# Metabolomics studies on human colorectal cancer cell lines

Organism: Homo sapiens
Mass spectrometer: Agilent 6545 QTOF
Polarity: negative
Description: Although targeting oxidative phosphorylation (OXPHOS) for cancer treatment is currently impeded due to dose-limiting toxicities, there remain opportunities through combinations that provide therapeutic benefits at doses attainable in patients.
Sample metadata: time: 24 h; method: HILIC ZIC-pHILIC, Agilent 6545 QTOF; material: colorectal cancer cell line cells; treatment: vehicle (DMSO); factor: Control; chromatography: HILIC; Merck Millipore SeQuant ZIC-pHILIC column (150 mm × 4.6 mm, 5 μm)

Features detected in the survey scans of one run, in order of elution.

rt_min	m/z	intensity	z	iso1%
18.15	228.949	5.0e3	-	-
18.15	120.053	4.4e3	-	-
18.15	100.986	3.5e3	-	-
18.18	394.997	2.4e3	-	-
18.19	281.002	2.3e3	-	-
18.21	220.936	1.9e3	-	-
18.22	337.926	3.4e3	-	-
18.22	234.925	2.8e3	-	-
18.22	144.975	2.7e3	-	-
18.23	231.004	2.6e3	-	-
18.23	163.988	1.8e3	-	-
18.24	257.929	2.7e3	-	-
18.31	101.025	4.4e3	-	-
18.32	292.911	2.3e3	-	-
18.35	214.914	2.2e3	-	-
18.37	400.890	3.1e3	-	-
18.39	120.053	3.8e3	-	-
18.40	145.014	3.4e3	-	-
18.40	101.037	2.2e3	-	-
18.40	257.933	2.1e3	-	-
18.42	352.861	2.3e3	-	-
18.44	506.990	5.1e3	1	32
18.44	571.932	2.9e3	-	-
18.44	259.022	2.1e3	-	-
18.46	560.898	4.5e3	-	-
18.46	306.096	2.7e3	-	-
18.46	417.095	2.4e3	-	-
18.46	281.002	2.3e3	-	-
18.46	528.971	1.9e3	-	-
18.49	257.926	2.8e3	-	-
18.49	593.914	2.4e3	-	-
18.50	168.990	2.2e3	-	-
18.51	549.950	6.0e3	1	17
18.51	234.923	4.0e3	-	-
18.53	134.046	5.5e3	-	-
18.54	259.921	2.1e3	-	-
18.58	238.978	3.1e3	-	-
18.59	333.079	2.3e3	-	-
18.66	333.058	4.1e3	1	19
18.66	234.926	2.5e3	-	-
